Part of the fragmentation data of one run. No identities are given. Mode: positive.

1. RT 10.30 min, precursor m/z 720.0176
peak(264.145, 193)
peak(267.175, 152)
peak(302.209, 251)
peak(331.250, 188)
peak(353.692, 166)
peak(429.263, 233)
peak(525.348, 215)
peak(525.843, 148)
peak(686.715, 148)
peak(716.488, 264)
peak(716.770, 166)
peak(716.837, 215)
peak(717.496, 157)
peak(720.012, 999)

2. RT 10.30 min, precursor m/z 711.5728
peak(291.231, 18)
peak(304.070, 17)
peak(563.387, 16)
peak(592.499, 16)
peak(653.068, 15)
peak(654.109, 22)
peak(707.002, 16)
peak(708.506, 17)
peak(709.451, 16)
peak(709.498, 33)
peak(709.553, 21)
peak(709.585, 16)
peak(709.627, 20)
peak(711.574, 999)

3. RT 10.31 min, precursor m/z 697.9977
peak(123.033, 82)
peak(170.974, 101)
peak(283.106, 95)
peak(427.319, 88)
peak(653.404, 95)
peak(694.587, 85)
peak(694.988, 151)
peak(695.086, 129)
peak(695.128, 139)
peak(695.512, 139)
peak(695.796, 104)
peak(696.015, 117)
peak(696.486, 227)
peak(697.996, 999)

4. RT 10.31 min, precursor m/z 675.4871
peak(257.175, 78)
peak(269.299, 69)
peak(315.128, 76)
peak(387.181, 115)
peak(443.929, 71)
peak(501.493, 93)
peak(548.299, 91)
peak(560.397, 100)
peak(626.677, 100)
peak(635.717, 71)
peak(652.927, 71)
peak(672.122, 162)
peak(672.597, 76)
peak(675.480, 999)

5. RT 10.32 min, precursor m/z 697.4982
peak(87.043, 54)
peak(134.996, 62)
peak(249.176, 50)
peak(262.103, 56)
peak(417.256, 64)
peak(422.248, 54)
peak(444.284, 62)
peak(677.131, 68)
peak(678.438, 56)
peak(695.467, 78)
peak(695.533, 54)
peak(695.577, 118)
peak(695.629, 96)
peak(697.500, 999)

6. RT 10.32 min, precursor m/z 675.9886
peak(82.943, 470)
peak(117.958, 490)
peak(135.114, 666)
peak(181.088, 568)
peak(255.128, 705)
peak(283.270, 509)
peak(419.256, 490)
peak(425.329, 490)
peak(590.747, 529)
peak(620.000, 607)
peak(653.771, 509)
peak(654.435, 803)
peak(672.119, 999)
peak(673.221, 666)

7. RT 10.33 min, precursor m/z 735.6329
peak(85.102, 359)
peak(97.099, 327)
peak(155.175, 327)
peak(175.131, 366)
peak(253.288, 895)
peak(311.334, 999)
peak(367.276, 424)
peak(369.383, 810)
peak(370.378, 490)
peak(427.416, 392)
peak(732.531, 359)
peak(733.516, 718)
peak(733.834, 718)
peak(734.057, 359)

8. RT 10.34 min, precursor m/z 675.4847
peak(80.952, 46)
peak(87.044, 36)
peak(183.028, 35)
peak(184.042, 42)
peak(213.108, 40)
peak(311.155, 49)
peak(330.168, 40)
peak(600.896, 37)
peak(615.484, 47)
peak(665.060, 40)
peak(672.461, 36)
peak(673.438, 64)
peak(673.586, 37)
peak(675.484, 999)

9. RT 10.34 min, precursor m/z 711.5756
peak(109.065, 36)
peak(163.073, 36)
peak(229.147, 37)
peak(367.013, 33)
peak(367.185, 46)
peak(384.847, 40)
peak(403.244, 41)
peak(455.336, 34)
peak(675.986, 50)
peak(708.505, 48)
peak(709.027, 37)
peak(709.464, 56)
peak(709.555, 52)
peak(711.574, 999)

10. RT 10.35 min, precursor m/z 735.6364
peak(117.090, 753)
peak(159.139, 169)
peak(169.192, 169)
peak(175.132, 380)
peak(253.286, 292)
peak(311.331, 722)
peak(312.333, 265)
peak(339.255, 177)
peak(369.375, 999)
peak(370.373, 181)
peak(732.651, 200)
peak(733.547, 423)
peak(734.015, 227)
peak(735.635, 184)

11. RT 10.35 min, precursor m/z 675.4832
peak(103.075, 46)
peak(231.142, 46)
peak(269.143, 67)
peak(390.308, 74)
peak(472.427, 51)
peak(595.444, 54)
peak(622.180, 53)
peak(672.457, 116)
peak(673.007, 48)
peak(673.326, 54)
peak(673.491, 91)
peak(673.509, 107)
peak(673.910, 62)
peak(675.486, 999)

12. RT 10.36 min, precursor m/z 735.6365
peak(101.092, 218)
peak(113.135, 194)
peak(117.090, 511)
peak(253.291, 531)
peak(309.277, 182)
peak(311.338, 400)
peak(312.333, 250)
peak(369.371, 999)
peak(370.374, 194)
peak(427.417, 258)
peak(723.494, 155)
peak(733.523, 305)
peak(733.651, 357)
peak(735.635, 250)

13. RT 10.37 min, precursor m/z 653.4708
peak(192.032, 43)
peak(233.969, 51)
peak(284.249, 50)
peak(371.200, 38)
peak(419.321, 43)
peak(648.881, 37)
peak(650.574, 56)
peak(650.618, 50)
peak(651.293, 37)
peak(651.356, 53)
peak(651.398, 37)
peak(651.476, 75)
peak(651.553, 100)
peak(653.470, 999)

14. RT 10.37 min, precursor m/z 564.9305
peak(237.013, 54)
peak(259.075, 65)
peak(281.292, 74)
peak(282.280, 63)
peak(283.278, 67)
peak(298.929, 56)
peak(388.192, 50)
peak(495.003, 52)
peak(505.001, 61)
peak(561.531, 189)
peak(562.409, 59)
peak(562.577, 135)
peak(563.372, 56)
peak(564.935, 999)

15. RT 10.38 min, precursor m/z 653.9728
peak(103.034, 57)
peak(171.102, 53)
peak(193.122, 47)
peak(261.154, 47)
peak(284.239, 63)
peak(379.035, 55)
peak(398.277, 79)
peak(426.242, 55)
peak(502.985, 63)
peak(573.334, 53)
peak(650.983, 61)
peak(651.294, 67)
peak(651.524, 95)
peak(653.974, 999)

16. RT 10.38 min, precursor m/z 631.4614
peak(95.047, 102)
peak(193.134, 93)
peak(217.106, 163)
peak(218.098, 99)
peak(253.100, 96)
peak(281.939, 83)
peak(390.297, 112)
peak(466.300, 105)
peak(628.127, 89)
peak(628.442, 115)
peak(628.542, 319)
peak(629.088, 109)
peak(629.530, 198)
peak(631.461, 999)

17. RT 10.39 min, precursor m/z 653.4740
peak(130.096, 40)
peak(152.981, 33)
peak(153.141, 44)
peak(291.748, 52)
peak(337.157, 45)
peak(370.331, 52)
peak(462.236, 36)
peak(558.903, 33)
peak(614.792, 46)
peak(623.472, 42)
peak(649.687, 40)
peak(650.968, 49)
peak(651.472, 41)
peak(653.473, 999)

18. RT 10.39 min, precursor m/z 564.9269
peak(85.103, 45)
peak(121.061, 42)
peak(159.076, 42)
peak(184.990, 42)
peak(190.898, 42)
peak(193.080, 47)
peak(217.116, 43)
peak(282.278, 71)
peak(480.783, 47)
peak(561.528, 296)
peak(562.516, 95)
peak(562.561, 135)
peak(563.376, 42)
peak(564.927, 999)

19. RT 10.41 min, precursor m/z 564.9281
peak(281.296, 131)
peak(308.294, 61)
peak(310.318, 110)
peak(543.377, 52)
peak(555.845, 56)
peak(561.198, 52)
peak(561.461, 54)
peak(561.521, 231)
peak(562.356, 61)
peak(562.409, 74)
peak(562.527, 54)
peak(562.572, 65)
peak(563.380, 67)
peak(564.927, 999)

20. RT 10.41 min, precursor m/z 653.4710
peak(187.002, 61)
peak(209.084, 78)
peak(298.966, 76)
peak(300.235, 63)
peak(323.148, 61)
peak(332.241, 65)
peak(383.287, 74)
peak(483.066, 106)
peak(650.469, 72)
peak(651.186, 67)
peak(651.472, 121)
peak(651.561, 154)
peak(651.956, 72)
peak(653.470, 999)

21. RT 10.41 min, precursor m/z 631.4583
peak(85.099, 51)
peak(213.096, 49)
peak(252.133, 59)
peak(309.108, 69)
peak(317.255, 71)
peak(462.954, 61)
peak(503.038, 69)
peak(628.101, 91)
peak(628.444, 207)
peak(628.542, 205)
peak(628.935, 67)
peak(629.105, 63)
peak(629.539, 87)
peak(631.458, 999)

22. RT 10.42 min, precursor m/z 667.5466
peak(149.058, 17)
peak(175.133, 16)
peak(411.305, 22)
peak(411.945, 19)
peak(497.233, 16)
peak(531.374, 17)
peak(633.791, 17)
peak(663.458, 24)
peak(664.465, 26)
peak(665.379, 19)
peak(665.429, 19)
peak(665.467, 41)
peak(665.526, 19)
peak(667.549, 999)

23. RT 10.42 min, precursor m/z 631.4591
peak(205.146, 74)
peak(217.116, 72)
peak(237.153, 70)
peak(244.138, 68)
peak(297.130, 72)
peak(468.444, 70)
peak(560.540, 80)
peak(617.722, 72)
peak(628.535, 125)
peak(628.809, 92)
peak(629.304, 80)
peak(629.468, 80)
peak(629.541, 95)
peak(631.456, 999)

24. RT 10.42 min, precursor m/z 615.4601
peak(121.093, 131)
peak(135.112, 123)
peak(222.113, 140)
peak(235.146, 127)
peak(253.288, 145)
peak(332.936, 140)
peak(367.093, 127)
peak(414.033, 136)
peak(433.292, 123)
peak(475.999, 171)
peak(559.505, 263)
peak(612.557, 250)
peak(613.327, 276)
peak(615.460, 999)

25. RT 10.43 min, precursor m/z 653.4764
peak(173.082, 70)
peak(179.066, 45)
peak(227.115, 44)
peak(233.180, 44)
peak(320.267, 52)
peak(381.155, 44)
peak(454.964, 45)
peak(483.206, 47)
peak(484.999, 40)
peak(508.285, 40)
peak(645.078, 44)
peak(647.377, 58)
peak(651.565, 49)
peak(653.470, 999)

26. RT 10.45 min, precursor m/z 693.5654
peak(211.242, 67)
peak(265.139, 48)
peak(336.255, 56)
peak(342.269, 50)
peak(579.428, 44)
peak(615.878, 58)
peak(647.133, 45)
peak(689.474, 51)
peak(691.090, 91)
peak(691.301, 44)
peak(691.477, 129)
peak(691.688, 51)
peak(691.812, 225)
peak(693.565, 999)

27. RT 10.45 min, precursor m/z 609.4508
peak(195.097, 121)
peak(203.101, 132)
peak(209.084, 231)
peak(217.107, 235)
peak(311.315, 132)
peak(493.333, 125)
peak(583.907, 144)
peak(606.581, 155)
peak(607.302, 129)
peak(607.345, 136)
peak(607.389, 132)
peak(607.529, 125)
peak(607.584, 148)
peak(609.442, 999)

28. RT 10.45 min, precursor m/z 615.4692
peak(165.052, 93)
peak(189.002, 78)
peak(227.009, 78)
peak(247.942, 78)
peak(255.226, 84)
peak(255.268, 84)
peak(353.955, 90)
peak(448.930, 81)
peak(485.248, 99)
peak(579.728, 84)
peak(612.549, 177)
peak(613.430, 143)
peak(613.476, 81)
peak(615.464, 999)

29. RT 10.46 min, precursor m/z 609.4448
peak(81.030, 59)
peak(85.095, 59)
peak(311.107, 50)
peak(311.311, 57)
peak(401.238, 64)
peak(415.926, 53)
peak(439.178, 53)
peak(606.374, 57)
peak(606.588, 148)
peak(607.378, 97)
peak(607.479, 116)
peak(607.576, 136)
peak(607.620, 57)
peak(609.444, 999)

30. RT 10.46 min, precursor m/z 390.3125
peak(117.962, 66)
peak(129.987, 66)
peak(179.069, 91)
peak(186.991, 75)
peak(237.106, 53)
peak(301.222, 61)
peak(321.112, 53)
peak(323.998, 64)
peak(325.995, 58)
peak(331.000, 72)
peak(337.234, 64)
peak(348.968, 55)
peak(388.245, 122)
peak(390.310, 999)

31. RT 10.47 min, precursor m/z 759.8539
peak(83.085, 21)
peak(95.089, 16)
peak(245.080, 15)
peak(350.210, 16)
peak(368.944, 16)
peak(673.275, 18)
peak(687.453, 15)
peak(698.000, 17)
peak(749.003, 16)
peak(755.586, 16)
peak(756.654, 19)
peak(757.619, 999)
peak(758.329, 26)
peak(759.857, 94)

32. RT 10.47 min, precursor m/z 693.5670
peak(197.081, 67)
peak(244.964, 84)
peak(337.122, 72)
peak(440.924, 99)
peak(513.181, 59)
peak(552.555, 67)
peak(677.944, 64)
peak(689.815, 62)
peak(690.517, 176)
peak(691.473, 64)
peak(691.539, 121)
peak(691.654, 94)
peak(691.837, 59)
peak(693.574, 999)

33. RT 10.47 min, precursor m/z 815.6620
peak(200.894, 52)
peak(275.129, 52)
peak(313.026, 50)
peak(376.171, 48)
peak(706.813, 57)
peak(755.512, 55)
peak(759.514, 66)
peak(760.877, 55)
peak(801.067, 50)
peak(810.672, 62)
peak(812.091, 77)
peak(812.573, 85)
peak(813.646, 914)
peak(815.656, 999)

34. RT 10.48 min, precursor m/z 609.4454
peak(123.042, 32)
peak(255.155, 33)
peak(308.293, 38)
peak(311.297, 41)
peak(319.224, 32)
peak(327.316, 35)
peak(372.301, 37)
peak(487.342, 32)
peak(598.945, 47)
peak(606.594, 91)
peak(607.369, 52)
peak(607.406, 44)
peak(607.488, 74)
peak(609.445, 999)

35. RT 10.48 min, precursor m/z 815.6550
peak(113.060, 40)
peak(211.098, 41)
peak(265.143, 48)
peak(449.084, 52)
peak(733.260, 63)
peak(755.855, 43)
peak(776.027, 69)
peak(812.543, 81)
peak(812.601, 98)
peak(813.370, 61)
peak(813.559, 103)
peak(813.632, 451)
peak(814.062, 114)
peak(815.659, 999)

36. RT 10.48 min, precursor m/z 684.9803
peak(228.231, 103)
peak(237.088, 88)
peak(271.283, 103)
peak(598.495, 85)
peak(652.946, 91)
peak(663.005, 85)
peak(680.480, 106)
peak(681.440, 88)
peak(681.559, 999)
peak(681.945, 91)
peak(682.471, 112)
peak(682.562, 469)
peak(683.042, 124)
peak(684.972, 354)

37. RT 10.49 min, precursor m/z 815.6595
peak(161.129, 26)
peak(259.043, 26)
peak(534.069, 24)
peak(760.518, 28)
peak(812.606, 39)
peak(813.021, 27)
peak(813.100, 47)
peak(813.209, 28)
peak(813.491, 24)
peak(813.573, 130)
peak(813.652, 100)
peak(813.887, 38)
peak(814.027, 34)
peak(815.659, 999)

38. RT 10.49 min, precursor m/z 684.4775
peak(207.101, 76)
peak(211.243, 78)
peak(217.119, 76)
peak(237.115, 118)
peak(257.140, 78)
peak(409.035, 71)
peak(470.371, 76)
peak(681.561, 999)
peak(681.703, 104)
peak(682.073, 78)
peak(682.349, 90)
peak(682.486, 224)
peak(682.565, 404)
peak(684.470, 102)

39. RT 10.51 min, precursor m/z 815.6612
peak(329.177, 15)
peak(349.681, 14)
peak(369.381, 16)
peak(760.529, 14)
peak(781.348, 14)
peak(811.626, 14)
peak(811.904, 14)
peak(812.448, 14)
peak(812.742, 15)
peak(813.069, 19)
peak(813.571, 85)
peak(813.638, 55)
peak(814.053, 67)
peak(815.660, 999)

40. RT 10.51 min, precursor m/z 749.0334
peak(157.104, 95)
peak(483.358, 140)
peak(702.893, 98)
peak(744.838, 90)
peak(745.175, 999)
peak(745.513, 957)
peak(745.853, 182)
peak(746.171, 263)
peak(746.446, 104)
peak(746.549, 260)
peak(746.988, 92)
peak(747.246, 109)
peak(747.525, 271)
peak(749.033, 688)

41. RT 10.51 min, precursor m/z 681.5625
peak(147.004, 58)
peak(221.098, 66)
peak(265.113, 90)
peak(282.282, 58)
peak(292.727, 60)
peak(294.272, 64)
peak(310.296, 56)
peak(373.217, 64)
peak(653.950, 58)
peak(658.776, 58)
peak(667.439, 72)
peak(679.451, 62)
peak(679.598, 142)
peak(681.567, 999)
